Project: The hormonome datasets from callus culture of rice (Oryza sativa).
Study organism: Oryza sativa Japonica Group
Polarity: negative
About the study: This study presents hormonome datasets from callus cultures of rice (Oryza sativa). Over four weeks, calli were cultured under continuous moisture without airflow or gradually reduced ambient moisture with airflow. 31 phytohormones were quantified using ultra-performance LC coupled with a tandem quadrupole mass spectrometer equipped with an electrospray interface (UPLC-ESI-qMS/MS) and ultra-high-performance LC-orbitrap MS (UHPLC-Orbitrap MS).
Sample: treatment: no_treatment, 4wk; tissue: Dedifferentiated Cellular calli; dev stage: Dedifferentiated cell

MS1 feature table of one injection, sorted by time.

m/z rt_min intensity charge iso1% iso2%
178.978 10.30 1.3e4 - - -
174.096 10.33 1.8e3 - - -
174.122 10.37 3.9e3 - - -
179.056 10.40 6.8e3 - - -
179.072 10.42 2.5e4 - - -
174.049 10.45 1.1e3 - - -
174.078 10.47 6.2e2 - - -
174.049 10.51 9.9e2 - - -
179.029 10.54 5.3e2 - - -
179.079 10.55 1.9e3 - - -
179.094 10.57 1.7e3 - - -
179.088 10.60 3.6e5 - - -
174.078 10.64 9.7e2 - - -
179.014 10.65 7.7e3 - - -
174.049 10.66 1.2e3 - - -
174.056 10.71 2.3e4 - - -
179.075 10.76 1.0e3 - - -
174.077 10.79 1.7e3 - - -
178.978 10.80 1.0e4 - - -
174.049 10.83 1.3e3 - - -
179.014 10.83 1.0e4 - - -
179.002 10.89 7.8e2 - - -
174.049 10.91 1.3e3 - - -
179.108 10.94 2.2e3 - - -
174.041 10.95 2.9e3 - - -
179.002 10.98 6.7e2 - - -
174.110 11.00 2.6e3 - - -
179.072 11.01 2.9e5 - - -
174.122 11.03 2.0e4 - - -
179.082 11.03 1.9e3 - - -
179.014 11.11 1.2e4 - - -
178.978 11.14 1.6e4 - - -
174.078 11.15 9.1e3 - - -
174.049 11.15 1.4e3 - - -
179.061 11.17 1.5e3 - - -
179.071 11.21 2.7e5 - - -
174.122 11.30 1.7e4 - - -
179.035 11.38 6.0e5 - - -
179.045 11.40 2.9e3 - - -
179.056 11.47 5.5e3 - - -
179.108 11.49 2.1e3 - - -
269.249 11.53 1.3e3 - - -
263.112 11.54 1.3e5 - - -
263.077 11.58 1.7e4 - - -
263.056 11.59 2.4e3 - - -
263.128 11.61 2.9e3 - - -
269.249 11.65 1.3e3 - - -
269.159 11.68 3.5e3 - - -
263.059 11.68 9.4e3 - - -
263.069 11.68 2.9e3 - - -
263.095 11.69 1.0e4 - - -
263.125 11.69 5.0e3 - - -
263.035 11.69 1.5e3 - - -
269.115 11.73 3.9e3 - - -
262.993 11.74 9.9e2 - - -
263.041 11.75 1.5e3 - - -
269.249 11.77 1.1e3 - - -
263.041 11.79 1.0e3 - - -
269.158 11.79 1.1e3 - - -
263.150 11.82 2.8e5 - - -
263.104 11.84 1.0e4 - - -
263.035 11.87 1.7e3 - - -
263.129 11.88 2.5e3 - - -
269.005 11.89 1.3e3 - - -
269.151 11.90 4.7e3 - - -
269.249 11.92 1.7e3 - - -
263.069 11.98 1.6e3 - - -
269.140 12.00 4.4e5 - - -
263.041 12.03 1.3e3 - - -
269.067 12.07 9.4e3 - - -
269.167 12.07 4.2e3 - - -
263.069 12.07 1.8e3 - - -
263.041 12.10 1.4e3 - - -
269.094 12.12 4.6e3 - - -
263.129 12.13 4.3e4 - - -
263.140 12.16 2.3e4 - - -
263.093 12.18 1.9e4 - - -
269.103 12.18 1.6e5 - - -
269.088 12.21 4.4e3 - - -
263.069 12.21 1.4e3 - - -
269.006 12.23 1.1e3 - - -
262.976 12.25 1.5e3 - - -
263.096 12.28 8.0e3 - - -
263.150 12.31 9.6e6 - - -
269.093 12.39 2.6e4 - - -
269.159 12.41 2.8e4 - - -
263.104 12.41 4.0e3 - - -
263.069 12.42 1.8e3 - - -
262.976 12.45 2.2e3 - - -
263.084 12.46 1.8e3 - - -
269.151 12.52 1.9e4 - - -
269.088 12.59 7.7e3 - - -
263.092 12.60 5.5e4 - - -
269.070 12.61 4.0e3 - - -
269.140 12.64 1.7e5 - - -
263.069 12.67 1.2e4 - - -
269.060 12.68 2.2e3 - - -
269.115 12.70 2.0e3 - - -
269.159 12.74 2.1e3 - - -
263.041 12.76 1.7e3 - - -
263.150 12.79 1.8e5 - - -
269.150 12.80 1.3e4 - - -
263.104 12.83 1.8e3 - - -
263.129 12.86 2.6e4 - - -
263.096 12.86 2.6e4 - - -
263.177 12.88 3.7e3 - - -
269.129 12.93 1.6e3 - - -
269.060 12.94 7.7e3 - - -
263.077 12.94 3.1e5 - - -
269.155 12.97 8.5e2 - - -
263.150 12.98 1.5e5 - - -
269.140 13.00 2.9e5 - - -
262.976 13.03 1.1e3 - - -
263.105 13.03 3.8e3 - - -
263.057 13.03 2.8e3 - - -
263.041 13.03 2.3e3 - - -
269.166 13.06 6.1e5 - - -
263.085 13.07 6.0e4 - - -
263.129 13.11 8.4e4 - - -
269.176 13.11 7.0e4 - - -
263.150 13.15 5.4e4 - - -
269.140 13.19 2.9e5 - - -
263.025 13.20 2.6e3 - - -
263.092 13.23 1.3e4 - - -
268.999 13.27 4.4e4 - - -
263.041 13.29 1.6e3 - - -
269.123 13.35 4.9e4 - - -
269.176 13.38 4.7e4 - - -
263.085 13.42 5.8e3 - - -
269.103 13.43 8.9e4 - - -
263.077 13.43 2.4e4 - - -
262.976 13.46 1.1e3 - - -
269.097 13.50 3.7e3 - - -
263.056 13.50 2.8e3 - - -
268.999 13.52 1.9e4 - - -
269.081 13.54 1.9e3 - - -
269.167 13.56 1.3e3 - - -
269.249 13.56 8.6e2 - - -
263.114 13.57 1.3e4 - - -
263.069 13.57 1.7e3 - - -
269.159 13.60 3.0e3 - - -
269.176 13.64 5.3e4 - - -
263.069 13.67 4.3e3 - - -
263.140 13.68 3.0e3 - - -
263.041 13.68 1.8e3 - - -
269.115 13.69 2.2e3 - - -
262.976 13.69 1.2e3 - - -
262.988 13.70 8.8e3 - - -
269.123 13.71 7.3e3 - - -
269.006 13.72 1.1e3 - - -
269.103 13.75 1.1e6 - - -
263.096 13.77 1.3e5 - - -
269.082 13.86 6.7e3 - - -
263.104 13.88 2.3e3 - - -
263.035 13.89 1.2e3 - - -
263.077 13.92 1.9e4 - - -
269.124 13.92 4.6e3 - - -
269.115 13.93 2.4e3 - - -
269.159 13.93 1.8e3 - - -
263.150 13.96 1.7e5 - - -
263.096 13.96 1.4e5 - - -
269.059 13.97 1.5e3 - - -
263.041 14.04 2.0e3 - - -
268.999 14.08 6.6e3 - - -
269.115 14.09 1.2e3 - - -
263.177 14.10 1.2e3 - - -
269.095 14.12 1.5e3 - - -
269.159 14.13 1.3e3 - - -
263.086 14.13 3.4e3 - - -
263.069 14.15 1.3e3 - - -
263.041 14.16 1.6e3 - - -
269.067 14.20 2.7e3 - - -
269.123 14.21 3.1e3 - - -
263.140 14.22 2.0e3 - - -
269.103 14.24 6.2e5 - - -
269.176 14.27 2.3e5 - - -
263.177 14.27 1.6e3 - - -
263.068 14.28 1.4e3 - - -
263.056 14.32 2.0e3 - - -
269.006 14.32 1.4e3 - - -
263.129 14.36 9.1e3 - - -
269.123 14.39 1.6e3 - - -
269.006 14.39 1.6e3 - - -
263.006 14.41 1.6e4 - - -
269.249 14.41 9.4e2 - - -
268.999 14.45 2.2e3 - - -
263.113 14.46 2.6e3 - - -
263.056 14.46 1.8e3 - - -
269.043 14.49 5.0e3 - - -
209.101 14.53 1.5e3 - - -
214.072 14.53 1.6e3 - - -
209.057 14.56 1.9e3 - - -
214.117 14.61 9.6e5 - - -
214.145 14.69 3.2e6 - - -
208.940 14.70 1.1e3 - - -
214.109 14.77 2.2e4 - - -
209.101 14.77 1.3e3 - - -
208.985 14.81 1.4e3 - - -
209.155 14.83 2.8e3 - - -
209.014 14.85 1.1e3 - - -
214.072 14.86 1.7e3 - - -
214.153 14.86 9.8e2 - - -
209.101 14.90 5.7e3 - - -
214.036 14.90 1.3e3 - - -
208.985 14.95 1.5e3 - - -
214.063 15.03 2.5e3 - - -
214.080 15.03 1.2e3 - - -
209.082 15.07 2.3e4 - - -
214.117 15.15 3.3e5 - - -
214.150 15.17 1.5e5 - - -
209.155 15.22 1.3e3 - - -
214.080 15.22 7.5e2 - - -
209.093 15.26 1.7e4 - - -
209.067 15.27 1.2e4 - - -
214.072 15.30 1.4e3 - - -
209.101 15.32 1.2e3 - - -
209.155 15.33 1.3e3 - - -
214.145 15.33 1.1e5 - - -
209.005 15.35 6.0e3 - - -
208.985 15.35 1.4e3 - - -
214.003 15.40 1.9e3 - - -
209.014 15.41 9.7e2 - - -
209.009 15.49 4.2e3 - - -
209.050 15.50 9.4e2 - - -
214.062 15.50 1.7e3 - - -
209.155 15.52 1.5e3 - - -
208.985 15.53 1.9e3 - - -
209.020 15.53 8.1e2 - - -
214.117 15.53 1.8e4 - - -
214.080 15.58 1.1e3 - - -
209.050 15.58 1.2e3 - - -
214.036 15.59 1.9e3 - - -
214.063 15.59 1.8e3 - - -
209.013 15.64 1.2e3 - - -
214.153 15.66 1.9e3 - - -
214.080 15.66 9.0e2 - - -
209.050 15.69 1.0e3 - - -
214.072 15.69 1.4e3 - - -
214.036 15.69 1.1e3 - - -
208.940 15.74 2.8e3 - - -
209.155 15.77 1.7e3 - - -
214.063 15.84 1.4e3 - - -
209.119 15.85 2.1e4 - - -
214.087 15.89 7.6e2 - - -
214.036 15.90 1.7e3 - - -
214.081 15.92 1.1e3 - - -
209.101 15.92 1.6e4 - - -
214.003 15.97 1.7e3 - - -
214.153 15.98 1.6e3 - - -
209.014 15.99 8.6e2 - - -
214.063 16.04 1.1e3 - - -
214.036 16.05 1.1e3 - - -
208.985 16.06 2.0e3 - - -
209.050 16.07 1.2e3 - - -
209.013 16.08 7.7e2 - - -
214.072 16.08 1.5e3 - - -
209.155 16.09 1.2e3 - - -
209.072 16.10 3.0e3 - - -
214.109 16.12 3.6e3 - - -
209.082 16.12 1.7e5 - - -
214.003 16.13 1.8e3 - - -
209.021 16.15 9.1e2 - - -
214.153 16.19 2.5e3 - - -
214.036 16.21 1.4e3 - - -
214.062 16.22 2.2e3 - - -
214.153 16.23 2.3e3 - - -
214.080 16.23 1.4e3 - - -
214.153 16.26 2.2e3 - - -
214.072 16.26 1.3e3 - - -
209.056 16.34 2.0e3 - - -
214.088 16.35 1.4e3 - - -
214.080 16.36 1.2e3 - - -
214.036 16.37 1.2e3 - - -
214.153 16.41 2.4e3 - - -
209.021 16.42 6.3e2 - - -
209.155 16.44 1.7e3 - - -
214.145 16.46 1.0e5 - - -
209.021 16.54 8.4e2 - - -
214.080 16.61 1.1e3 - - -
214.063 16.61 1.8e3 - - -
214.153 16.62 4.4e3 - - -
209.020 16.64 1.0e3 - - -
214.036 16.66 1.1e3 - - -
209.045 16.66 5.7e3 - - -
209.014 16.69 1.0e3 - - -
214.080 16.70 1.1e3 - - -
214.124 16.72 6.4e3 - - -
209.050 16.74 1.2e3 - - -
209.155 16.75 1.7e3 - - -
214.063 16.76 1.7e3 - - -
214.153 16.79 2.1e3 - - -
209.013 16.81 1.1e3 - - -
214.036 16.88 1.4e3 - - -
214.153 16.89 2.7e3 - - -
209.155 16.92 1.5e4 - - -
214.153 16.92 2.6e3 - - -
214.080 16.93 1.0e3 - - -
214.072 16.94 1.5e3 - - -
333.229 17.03 3.8e3 - - -
333.099 17.03 2.2e3 - - -
331.191 17.03 3.5e3 - - -
333.168 17.03 1.0e4 - - -
330.991 17.04 1.2e3 - - -
331.071 17.06 2.6e3 - - -
333.255 17.09 1.8e3 - - -
331.204 17.09 4.0e3 - - -
331.167 17.10 5.9e3 - - -
333.208 17.12 2.2e3 - - -
333.182 17.15 6.7e3 - - -
333.100 17.17 1.5e3 - - -
333.147 17.26 4.3e3 - - -
331.249 17.26 2.7e5 - - -
333.255 17.28 7.5e3 - - -
333.100 17.30 1.9e3 - - -
331.156 17.31 4.4e3 - - -
333.208 17.35 3.7e3 - - -
333.083 17.40 1.6e3 - - -
331.000 17.43 1.4e4 - - -
333.031 17.45 5.2e3 - - -
333.219 17.45 4.0e3 - - -
333.120 17.46 4.9e3 - - -
331.214 17.46 1.7e5 - - -
331.240 17.49 7.6e6 - - -
333.245 17.49 5.8e4 - - -
333.138 17.53 6.3e4 - - -
331.141 17.53 3.0e4 - - -
333.192 17.56 9.4e4 - - -
331.177 17.57 9.9e4 - - -
333.229 17.60 2.4e3 - - -
333.050 17.60 1.6e3 - - -
331.159 17.61 7.7e3 - - -
331.121 17.62 4.1e3 - - -
333.077 17.63 1.6e4 - - -
333.099 17.63 2.2e3 - - -
331.062 17.63 1.2e4 - - -
331.000 17.67 1.4e4 - - -
333.219 17.67 2.1e3 - - -
333.208 17.67 1.7e3 - - -
331.223 17.68 2.2e4 - - -
331.260 17.69 2.8e4 - - -
331.219 17.69 2.3e4 - - -
331.256 17.69 1.9e4 - - -
333.147 17.70 1.5e3 - - -
333.111 17.73 1.8e3 - - -
331.062 17.73 5.2e3 - - -
331.167 17.74 4.7e3 - - -
331.192 17.77 2.1e3 - - -
331.152 17.78 1.3e4 - - -
333.229 17.82 2.4e3 - - -
331.266 17.83 4.7e3 - - -
331.260 17.84 1.5e4 - - -
331.223 17.84 1.2e4 - - -
331.256 17.85 1.0e4 - - -
333.219 17.89 2.4e3 - - -
331.204 17.90 3.7e3 - - -
333.099 17.93 2.7e3 - - -
331.053 17.96 2.5e3 - - -
331.062 17.98 1.4e4 - - -
333.168 18.00 1.9e6 - - -
331.156 18.04 1.2e4 - - -
331.095 18.04 1.8e3 - - -
333.120 18.08 4.5e3 - - -
331.192 18.09 2.8e3 - - -
333.101 18.11 3.5e3 - - -
333.218 18.14 2.2e3 - - -
331.167 18.16 3.5e3 - - -
333.255 18.18 1.1e4 - - -
333.207 18.18 1.0e4 - - -
333.183 18.18 3.0e3 - - -
331.249 18.19 4.1e5 - - -
331.104 18.22 4.9e3 - - -
333.076 18.24 2.3e3 - - -
333.218 18.27 1.5e3 - - -
331.120 18.30 4.4e3 - - -
331.167 18.32 1.9e3 - - -
333.023 18.33 1.6e3 - - -
331.156 18.34 1.3e4 - - -
333.182 18.36 1.9e3 - - -
331.240 18.37 4.8e4 - - -
333.156 18.38 7.8e3 - - -
331.203 18.41 7.7e3 - - -
333.208 18.41 2.3e3 - - -
333.229 18.42 4.7e3 - - -
331.192 18.42 2.4e3 - - -
333.182 18.46 1.9e3 - - -
331.131 18.49 1.9e3 - - -
322.130 18.52 3.4e4 - - -
328.159 18.55 3.3e3 - - -
328.222 18.58 7.2e5 - - -
328.149 18.60 1.6e3 - - -
328.122 18.64 3.6e3 - - -
328.177 18.68 9.6e3 - - -
322.211 18.73 9.8e2 - - -
322.130 18.80 1.8e4 - - -
322.166 18.81 1.3e4 - - -
328.140 18.81 6.0e3 - - -
322.151 18.83 2.0e3 - - -
322.115 18.83 1.9e3 - - -
328.215 18.86 2.2e4 - - -
328.157 18.91 2.3e3 - - -
